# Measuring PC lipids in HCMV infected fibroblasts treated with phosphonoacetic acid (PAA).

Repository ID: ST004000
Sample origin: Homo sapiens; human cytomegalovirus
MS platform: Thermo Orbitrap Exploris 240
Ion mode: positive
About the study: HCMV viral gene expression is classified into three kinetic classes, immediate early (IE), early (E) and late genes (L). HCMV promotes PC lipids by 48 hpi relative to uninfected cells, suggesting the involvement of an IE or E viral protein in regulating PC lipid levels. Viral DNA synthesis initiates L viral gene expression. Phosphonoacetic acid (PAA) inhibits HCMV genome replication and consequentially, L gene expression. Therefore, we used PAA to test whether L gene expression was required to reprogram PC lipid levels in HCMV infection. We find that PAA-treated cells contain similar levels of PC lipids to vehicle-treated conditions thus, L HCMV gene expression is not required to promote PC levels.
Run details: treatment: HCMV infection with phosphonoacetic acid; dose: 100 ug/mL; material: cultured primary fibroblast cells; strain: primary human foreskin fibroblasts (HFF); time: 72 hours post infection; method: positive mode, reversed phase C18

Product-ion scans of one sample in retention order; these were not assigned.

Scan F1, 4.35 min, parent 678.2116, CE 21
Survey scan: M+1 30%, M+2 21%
mass/charge | intensity %
555.0860 | 88
527.0547 | 64
481.0134 | 43
470.9940 | 34
453.4560 | 28
452.9827 | 100
439.6859 | 27
438.9663 | 57
424.9497 | 69
408.8279 | 28
365.6513 | 29
188.8092 | 32
153.1323 | 31
151.8381 | 28
105.0920 | 32
104.9255 | 28

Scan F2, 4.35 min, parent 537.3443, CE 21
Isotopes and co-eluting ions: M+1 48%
mass/charge | intensity %
537.3457 | 56
451.9355 | 11
207.1709 | 11
184.0735 | 100
163.1151 | 11
134.9397 | 11
92.9080 | 11

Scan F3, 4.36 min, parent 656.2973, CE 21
mass/charge | intensity %
652.8034 | 100
500.7419 | 98
497.1716 | 91
447.3345 | 91
74.9395 | 87

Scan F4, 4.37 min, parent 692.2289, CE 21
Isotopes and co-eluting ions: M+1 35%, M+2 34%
mass/charge | intensity %
570.7443 | 79
567.3710 | 75
424.9495 | 88
410.9327 | 77
391.8966 | 77
334.1360 | 83
255.8648 | 100
167.2160 | 83
110.0013 | 68
89.0501 | 79

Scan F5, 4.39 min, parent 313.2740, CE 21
mass/charge | intensity %
313.2736 | 50
300.0622 | 13
299.0616 | 100
297.0455 | 14
281.0511 | 29
240.1854 | 4
211.2472 | 5
149.0237 | 5
100.8778 | 6
91.0544 | 12
56.0565 | 4

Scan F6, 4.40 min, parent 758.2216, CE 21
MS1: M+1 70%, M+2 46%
mass/charge | intensity %
758.2219 | 100
525.2245 | 2
509.6057 | 2
503.1076 | 11
477.3315 | 3
440.3887 | 2
429.0894 | 10
415.0364 | 15
359.0277 | 14
355.0712 | 11
341.0185 | 8
335.7092 | 3
299.0617 | 27
281.0503 | 14
263.9947 | 2
239.0935 | 4
225.0432 | 4
221.0854 | 7
203.0852 | 12
184.0739 | 3
149.0447 | 9

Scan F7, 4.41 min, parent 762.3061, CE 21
mass/charge | intensity %
415.6505 | 50
322.9133 | 56
237.2587 | 49
224.1545 | 48
184.0733 | 100
109.8996 | 60
103.9865 | 56
102.1277 | 81
88.1120 | 64

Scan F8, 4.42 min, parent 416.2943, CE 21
mass/charge | intensity %
315.0459 | 27
308.1847 | 21
302.1387 | 23
291.0026 | 34
276.0339 | 21
208.9388 | 23
203.0849 | 100
111.9948 | 23
107.8863 | 21
85.9847 | 21
59.9315 | 19

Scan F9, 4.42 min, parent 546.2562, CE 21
mass/charge | intensity %
546.2554 | 84
485.2049 | 7
459.2507 | 5
203.0859 | 14
184.0732 | 100

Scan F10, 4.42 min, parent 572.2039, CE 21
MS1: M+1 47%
mass/charge | intensity %
471.3547 | 24
364.9848 | 26
280.8968 | 26
184.0734 | 100
150.0443 | 27
117.0936 | 27
114.9303 | 24
68.0745 | 24

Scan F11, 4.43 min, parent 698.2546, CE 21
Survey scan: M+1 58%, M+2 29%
mass/charge | intensity %
698.2560 | 100
613.6597 | 22
557.3156 | 20
405.9556 | 21
369.1232 | 28
297.0005 | 20
295.1035 | 45
260.1463 | 21
239.0954 | 31
221.0840 | 45
182.0244 | 21
149.0448 | 26
121.8556 | 21

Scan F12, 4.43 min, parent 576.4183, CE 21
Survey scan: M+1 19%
mass/charge | intensity %
508.7045 | 15
431.7029 | 14
381.8983 | 17
309.8533 | 14
282.0351 | 14
102.1276 | 100
70.0344 | 13

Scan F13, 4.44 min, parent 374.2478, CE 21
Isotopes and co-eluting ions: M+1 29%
mass/charge | intensity %
307.1691 | 85
218.8251 | 88
189.1836 | 92
75.8835 | 100
71.9783 | 97

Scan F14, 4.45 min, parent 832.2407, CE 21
mass/charge | intensity %
832.2400 | 100
660.7600 | 4
443.0946 | 5
429.0875 | 8
415.0368 | 9
413.2936 | 4
382.2692 | 4
355.0698 | 50
332.1817 | 4
299.0611 | 23
281.0516 | 8
270.8763 | 4
249.3007 | 4
239.0956 | 9
225.0429 | 5
221.0851 | 8
203.0863 | 22
198.9375 | 4
198.8417 | 4
176.8891 | 4
134.9747 | 4

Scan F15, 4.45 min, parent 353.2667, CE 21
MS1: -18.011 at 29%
mass/charge | intensity %
353.2664 | 100
213.0826 | 8
202.0888 | 14
134.9291 | 7
93.9365 | 7
80.9479 | 13
70.0305 | 7
65.9769 | 8
60.0230 | 8

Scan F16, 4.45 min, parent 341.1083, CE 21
mass/charge | intensity %
299.0620 | 100
281.0508 | 43
164.0286 | 26
129.9688 | 23

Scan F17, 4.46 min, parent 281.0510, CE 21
mass/charge | intensity %
281.0510 | 100
226.9959 | 2
180.9312 | 2
158.9881 | 2

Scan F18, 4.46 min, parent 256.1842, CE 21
mass/charge | intensity %
256.1844 | 100
194.0094 | 14
88.0757 | 8

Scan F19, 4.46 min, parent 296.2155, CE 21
mass/charge | intensity %
296.2153 | 100
283.0293 | 3
281.0511 | 45
243.0810 | 2
207.1855 | 46
125.1072 | 25

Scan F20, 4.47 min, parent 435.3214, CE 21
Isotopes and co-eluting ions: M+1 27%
mass/charge | intensity %
344.0661 | 100
298.5669 | 65
191.3927 | 72
127.1639 | 68
92.4728 | 72
90.6849 | 69
80.6294 | 58
76.4981 | 76
58.6002 | 68
51.1758 | 68

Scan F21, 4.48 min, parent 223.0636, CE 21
mass/charge | intensity %
223.0636 | 100
209.0112 | 4
207.0322 | 7
204.1633 | 2
149.0233 | 5
67.9035 | 2

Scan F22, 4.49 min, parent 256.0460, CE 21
mass/charge | intensity %
256.0459 | 100
194.0094 | 72
88.0759 | 33

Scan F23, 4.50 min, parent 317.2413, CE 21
mass/charge | intensity %
299.1618 | 54
282.8418 | 27
187.8816 | 33
121.9045 | 32
118.0732 | 50
117.0698 | 48
102.1276 | 100
78.0246 | 30

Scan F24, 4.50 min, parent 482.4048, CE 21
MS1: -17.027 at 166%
mass/charge | intensity %
482.4045 | 100
465.3776 | 27
447.1509 | 14
366.6768 | 12
341.2956 | 20
283.1760 | 42
184.0732 | 24
177.1128 | 14
135.8281 | 14
133.0861 | 16
133.0024 | 11
111.0168 | 12
104.1069 | 16
89.0598 | 34
87.0442 | 14

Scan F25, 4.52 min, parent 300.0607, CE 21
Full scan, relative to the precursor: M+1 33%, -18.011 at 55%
mass/charge | intensity %
300.0605 | 100
284.0494 | 25
282.2785 | 15
282.0524 | 37
270.2899 | 11
194.0092 | 49
120.1213 | 13
90.0549 | 11

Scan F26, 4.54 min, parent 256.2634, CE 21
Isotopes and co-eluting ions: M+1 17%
mass/charge | intensity %
256.2632 | 100
194.0094 | 1

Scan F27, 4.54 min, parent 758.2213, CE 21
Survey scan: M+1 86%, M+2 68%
mass/charge | intensity %
758.2219 | 100
636.2988 | 2
581.8586 | 2
503.1076 | 12
456.9419 | 3
429.0881 | 15
415.0370 | 11
359.0281 | 14
355.0694 | 15
341.0176 | 8
299.0616 | 25
281.0515 | 10
239.0951 | 7
225.0426 | 5
221.0843 | 7
220.8404 | 3
203.0850 | 13
184.0729 | 3
149.0449 | 7
99.9432 | 3

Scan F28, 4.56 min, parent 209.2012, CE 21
mass/charge | intensity %
209.2012 | 100
196.8048 | 1
160.0198 | 1
149.0235 | 3
135.0804 | 1
84.0201 | 1

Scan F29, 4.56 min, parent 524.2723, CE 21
mass/charge | intensity %
524.2722 | 100
481.2299 | 8
463.2209 | 4
339.2888 | 6
186.0776 | 13
185.0770 | 24
184.0733 | 79

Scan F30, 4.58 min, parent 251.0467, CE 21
mass/charge | intensity %
251.0467 | 100
228.9279 | 2
223.0763 | 3
203.0855 | 17
132.1291 | 2
98.9843 | 5
79.0424 | 3
53.0774 | 2

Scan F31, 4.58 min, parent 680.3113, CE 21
mass/charge | intensity %
680.3089 | 43
590.3591 | 11
544.3367 | 100
521.3445 | 11
496.7806 | 13
485.2630 | 37
440.0471 | 14
433.9257 | 11
348.3214 | 11
326.3701 | 11
229.9570 | 10
188.9904 | 10
146.9816 | 16
104.0873 | 11

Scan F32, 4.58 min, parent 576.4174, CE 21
mass/charge | intensity %
576.4155 | 98
518.3213 | 100
459.2485 | 36
302.1711 | 25
152.8968 | 22

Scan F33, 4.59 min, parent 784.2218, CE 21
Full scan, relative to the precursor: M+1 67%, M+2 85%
mass/charge | intensity %
670.2642 | 13
587.0229 | 22
558.9893 | 24
544.9749 | 29
512.9495 | 100
498.9320 | 16
402.7647 | 14
359.3092 | 14
346.0918 | 16

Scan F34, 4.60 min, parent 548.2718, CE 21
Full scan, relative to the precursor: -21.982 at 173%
mass/charge | intensity %
548.2719 | 100
505.2294 | 6
236.1611 | 2
185.0765 | 5
184.0730 | 14
169.0692 | 2
167.9796 | 4
91.8774 | 2
74.0964 | 8

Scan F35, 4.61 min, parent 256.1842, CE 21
mass/charge | intensity %
256.1843 | 100
194.0093 | 11

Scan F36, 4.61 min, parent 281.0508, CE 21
mass/charge | intensity %
281.0511 | 100
117.8715 | 2

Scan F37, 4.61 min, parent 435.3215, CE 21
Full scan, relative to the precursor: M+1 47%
mass/charge | intensity %
410.4540 | 90
383.3720 | 88
226.8997 | 83
196.9116 | 98
107.8628 | 100
80.1156 | 91

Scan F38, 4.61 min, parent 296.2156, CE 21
mass/charge | intensity %
296.2153 | 100
281.0507 | 29
271.1945 | 2
269.2854 | 2
264.1555 | 2
235.2588 | 2
222.1191 | 2
207.1855 | 33
180.9196 | 2
125.1072 | 17
90.9765 | 2
64.9477 | 2

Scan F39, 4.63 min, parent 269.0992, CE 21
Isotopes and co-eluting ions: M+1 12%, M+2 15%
mass/charge | intensity %
269.0994 | 100
264.7756 | 1
257.9659 | 1
157.0129 | 2
139.0025 | 2
134.9925 | 1
109.9883 | 1
90.9538 | 2
80.9480 | 2

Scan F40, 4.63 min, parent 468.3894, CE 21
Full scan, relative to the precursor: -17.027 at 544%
mass/charge | intensity %
468.3875 | 100
455.4039 | 39
438.8307 | 44
283.1757 | 73
277.1252 | 38
267.3111 | 37
232.7521 | 36
230.8981 | 40
211.1716 | 37
184.0735 | 75
155.8054 | 46
139.0741 | 34
133.0861 | 54
128.1543 | 42
116.8395 | 36
89.0597 | 37

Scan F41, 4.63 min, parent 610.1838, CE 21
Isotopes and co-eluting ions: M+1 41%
mass/charge | intensity %
610.1824 | 95
549.1829 | 13
471.2707 | 12
355.0698 | 100
285.0096 | 12
281.0511 | 16
221.0839 | 13
116.0151 | 9
114.0463 | 10
93.9382 | 10
73.0469 | 10

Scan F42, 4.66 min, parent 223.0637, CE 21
mass/charge | intensity %
223.0637 | 100
207.0319 | 9
203.0854 | 17
199.2340 | 4
149.0233 | 10
126.9489 | 3
61.0755 | 3

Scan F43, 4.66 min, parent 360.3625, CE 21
mass/charge | intensity %
360.3649 | 100
322.3160 | 3
270.0849 | 3
233.8859 | 3
203.0850 | 13
170.9473 | 3
138.9641 | 3
85.0758 | 3

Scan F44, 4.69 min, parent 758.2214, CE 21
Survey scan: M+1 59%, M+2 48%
mass/charge | intensity %
661.7239 | 21
430.0920 | 46
429.0882 | 21
416.0363 | 34
415.0365 | 37
360.0288 | 39
359.0284 | 42
356.0723 | 29
355.0706 | 40
342.0200 | 45
300.0629 | 60
299.0622 | 100
282.0525 | 32
281.0512 | 56
258.9563 | 22
221.0840 | 19
185.8632 | 18
184.0731 | 44
149.0451 | 32
108.0766 | 20
107.0153 | 20
101.0896 | 20

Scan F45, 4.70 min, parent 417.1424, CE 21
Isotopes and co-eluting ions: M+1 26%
mass/charge | intensity %
417.1428 | 56
309.0126 | 6
291.0017 | 100
276.9861 | 23

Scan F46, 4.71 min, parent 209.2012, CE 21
mass/charge | intensity %
209.2011 | 100
149.1328 | 1
149.0231 | 3
135.0798 | 1
125.9561 | 1
120.9631 | 1
63.9289 | 1
56.0811 | 1

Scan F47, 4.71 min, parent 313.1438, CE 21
mass/charge | intensity %
299.0614 | 100
297.0465 | 12
281.0508 | 50
249.8762 | 5
240.0434 | 5
203.0862 | 29
177.1803 | 5
160.9676 | 6
149.0237 | 14
91.0543 | 14
79.9543 | 5
76.1100 | 5

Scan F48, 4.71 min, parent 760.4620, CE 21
mass/charge | intensity %
760.4658 | 80
611.2549 | 17
521.3279 | 19
505.1078 | 31
431.0876 | 23
430.0893 | 24
417.0347 | 58
359.0277 | 19
356.0698 | 18
355.0704 | 31
341.0192 | 19
305.7754 | 17
301.0610 | 25
300.0636 | 35
299.0622 | 77
281.0516 | 44
204.9021 | 17
184.0733 | 100
149.0451 | 32

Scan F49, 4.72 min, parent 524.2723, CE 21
mass/charge | intensity %
524.2720 | 100
506.3509 | 5
463.2199 | 16
339.2894 | 5
186.0779 | 11
185.0769 | 22
184.0732 | 64
167.9797 | 5
105.1104 | 5
104.1069 | 14

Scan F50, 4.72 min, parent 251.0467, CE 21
mass/charge | intensity %
251.0468 | 100
223.0757 | 3
215.8707 | 2
61.9018 | 2
55.0213 | 3

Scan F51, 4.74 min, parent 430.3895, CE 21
mass/charge | intensity %
430.3886 | 100
361.0246 | 6
324.8319 | 6
311.2939 | 48
307.9280 | 5
270.8840 | 5
267.7403 | 5
169.9065 | 6
158.9640 | 31
118.9979 | 6
98.9843 | 6
64.9774 | 8
